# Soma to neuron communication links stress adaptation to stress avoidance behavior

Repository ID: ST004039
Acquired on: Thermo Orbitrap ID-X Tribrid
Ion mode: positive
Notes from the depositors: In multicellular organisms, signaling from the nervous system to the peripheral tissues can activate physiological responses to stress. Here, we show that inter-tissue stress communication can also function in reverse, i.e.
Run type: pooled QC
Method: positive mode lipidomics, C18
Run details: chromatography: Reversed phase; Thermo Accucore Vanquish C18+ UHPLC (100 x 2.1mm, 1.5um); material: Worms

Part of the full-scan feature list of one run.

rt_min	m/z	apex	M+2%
19.82	940.7961	2.4e5	-
19.82	683.5947	2.1e5	-
19.82	745.6898	2.0e5	-
19.85	772.7538	2.4e5	-
19.85	730.7070	2.3e5	-
19.85	793.6313	1.8e5	-
19.85	895.6784	1.5e5	-
19.85	952.7964	1.4e5	-
19.87	820.7389	1.3e6	-
19.87	755.6157	7.1e5	-
19.87	921.6940	2.6e5	-
19.87	852.7634	1.6e5	-
19.87	819.6469	1.5e5	-
19.90	781.6315	8.1e5	-
19.90	806.7140	6.6e5	-
19.90	880.7952	3.5e5	-
19.90	956.8273	3.4e5	-
19.90	1018.8165	1.8e5	-
19.90	831.6471	1.5e5	-
19.92	918.8116	1.5e6	-
19.92	890.7806	8.9e5	-
19.92	946.8431	6.0e5	-
19.92	857.6626	2.2e5	-
19.92	984.8588	1.8e5	-
19.92	836.7332	1.6e5	-
19.95	998.8153	1.2e6	-
19.95	954.7544	1.1e6	-
19.95	892.7960	1.1e6	-
19.95	933.6936	9.0e5	-
19.95	726.6611	6.0e5	-
19.95	624.6285	3.7e5	-
19.95	704.6550	1.8e5	-
19.95	1099.9334	1.6e5	-
19.95	1086.9231	1.5e5	-
19.95	949.8030	1.4e5	-
19.98	736.7177	1.4e6	-
19.98	812.7489	9.1e5	-
19.98	770.7016	8.2e5	-
19.98	649.6128	7.7e5	-
19.98	750.7327	6.4e5	-
19.98	710.7022	5.1e5	-
19.98	640.6239	5.0e5	-
19.98	464.3733	4.3e5	-
19.98	866.7792	3.7e5	-
19.98	883.6784	3.3e5	-
19.98	873.7737	3.1e5	-
19.98	908.7583	2.6e5	-
19.98	809.7415	2.2e5	-
19.98	844.7259	1.5e5	-
20.00	834.7545	1.4e6	-
20.00	692.6917	1.2e6	-
20.00	794.7140	5.7e5	-
20.00	769.6313	5.5e5	-
20.00	767.6917	4.4e5	-
20.00	928.7960	4.1e5	-
20.00	751.5618	3.6e5	-
20.00	706.6900	2.1e5	-
20.00	669.6157	1.8e5	-
20.03	733.6815	1.6e6	-
20.03	647.6337	1.2e6	-
20.03	690.6756	9.6e5	-
20.03	760.7540	4.2e5	-
20.03	680.6913	3.0e5	-
20.03	374.2537	2.9e5	-
20.03	718.7059	2.6e5	-
20.03	845.6624	2.0e5	-
20.03	924.7659	1.8e5	-
20.03	386.2901	1.5e5	-
20.05	906.8115	1.4e6	-
20.05	932.8272	1.1e6	-
20.05	878.7802	6.4e5	-
20.05	960.8589	3.1e5	-
20.05	850.7491	3.0e5	-
20.05	870.7434	2.8e5	-
20.05	972.8576	2.1e5	-
20.05	534.3636	1.6e5	-
20.05	1019.8227	1.5e5	-
20.08	916.7961	8.8e5	-
20.08	1024.8299	6.8e5	-
20.08	947.7097	6.7e5	-
20.08	781.6312	6.3e5	-
20.08	1012.8323	6.1e5	-
20.08	983.7812	5.4e5	-
20.08	944.8270	4.9e5	-
20.08	464.3217	2.2e5	-
20.08	986.8740	2.2e5	-
20.08	716.5516	1.5e5	-
20.10	968.7703	1.5e6	-
20.10	896.7590	3.7e5	-
20.10	871.6783	1.9e5	-
20.10	996.8006	1.9e5	-
20.10	963.8207	1.9e5	-
20.10	897.6940	1.7e5	-
20.13	718.6708	1.6e6	-
20.13	719.7027	1.5e6	-
20.13	781.7115	9.9e5	-
20.13	654.6398	9.7e5	-
20.13	822.7549	8.1e5	-
20.13	666.6397	7.8e5	-
20.13	724.7178	7.4e5	-
20.13	746.7023	6.3e5	-
20.13	788.7492	6.2e5	-
20.13	726.6607	6.1e5	-
20.13	637.6129	5.8e5	-
20.13	909.6938	4.7e5	-
20.13	934.7761	4.7e5	-
20.13	975.8197	3.2e5	-
20.13	802.7645	2.9e5	-
20.13	720.7223	2.6e5	-
20.13	938.7808	2.0e5	-
20.15	920.8269	9.7e5	35
20.15	884.7589	5.2e5	-
20.15	989.8359	4.3e5	-
20.15	948.8579	3.2e5	-
20.15	757.6315	2.8e5	-
20.15	975.8771	1.6e5	-
20.18	930.8114	9.2e5	-
20.18	994.8193	6.5e5	-
20.18	894.8109	5.1e5	-
20.18	948.7914	4.4e5	-
20.18	899.7895	4.2e5	-
20.18	859.6779	3.8e5	-
20.18	988.8325	3.5e5	-
20.18	858.7435	3.3e5	-
20.18	923.7093	2.8e5	-
20.18	833.6625	2.3e5	-
20.18	794.7091	2.1e5	-
20.18	1020.8342	1.9e5	-
20.18	838.7494	1.6e5	-
20.20	732.7232	1.3e6	-
20.20	788.7854	1.2e6	-
20.20	795.6470	1.1e6	-
20.20	730.7074	3.1e5	-
20.20	922.7728	3.0e5	-
20.20	935.7096	2.7e5	-
20.20	958.8431	2.6e5	-
20.20	672.5255	1.6e5	-
20.23	886.7810	6.6e5	-
20.23	910.7757	6.1e5	-
20.23	1012.8301	5.7e5	-
20.23	460.3632	4.5e5	-
20.23	885.6937	4.4e5	-
20.23	1000.8318	3.4e5	-
20.23	912.7658	2.3e5	-
20.23	416.2643	2.1e5	-
20.23	294.2063	1.5e5	-
20.26	972.8013	1.2e6	-
20.26	982.8181	3.6e5	-
20.26	1014.8468	3.3e5	-
20.26	821.6631	3.1e5	-
20.26	362.2537	1.6e5	-
20.28	392.2876	1.3e6	-
20.28	685.6102	4.8e5	-
20.28	744.6863	4.5e5	-
20.28	734.7018	3.9e5	-
20.28	908.8224	2.4e5	-
20.28	929.7995	2.3e5	-
20.31	970.7859	9.6e5	-
20.31	913.8046	8.2e5	-
20.31	783.6471	7.4e5	-
20.31	776.7494	6.4e5	-
20.31	722.6848	5.3e5	-
20.31	809.6627	5.1e5	-
20.31	438.3789	4.2e5	-
20.31	406.2798	4.2e5	-
20.31	736.7538	3.9e5	-
20.31	926.7805	3.4e5	-
20.31	847.6780	2.9e5	-
20.31	460.3269	2.7e5	-
20.31	974.8735	2.5e5	-
20.31	988.8891	2.2e5	-
20.31	954.8110	2.2e5	-
20.31	1008.8349	1.9e5	-
20.33	872.7595	4.9e5	-
20.33	1071.9395	2.4e5	-
20.33	874.7500	1.5e5	-
20.36	900.8011	1.7e6	-
20.36	984.8011	1.7e6	-
20.36	976.8324	1.6e6	-
20.36	755.6954	1.1e6	-
20.36	911.7094	6.3e5	-
20.36	1026.8468	5.8e5	-
20.36	984.8340	3.3e5	-
20.36	835.6781	2.9e5	-
20.36	490.3375	2.7e5	-
20.36	284.2948	1.6e5	-
20.38	699.6258	9.9e5	-
20.38	1010.8498	4.8e5	-
20.38	906.8116	4.4e5	-
20.38	1482.3475	2.5e5	-
20.38	962.8733	2.3e5	-
20.38	424.3632	2.3e5	-
20.38	358.2588	1.9e5	-
20.38	1111.9704	1.6e5	-
20.41	837.7733	9.9e5	-
20.41	1097.9560	7.4e5	-
20.41	934.8409	6.1e5	-
20.41	797.6631	5.3e5	-
20.41	446.3112	4.6e5	-
20.41	492.3167	2.3e5	-
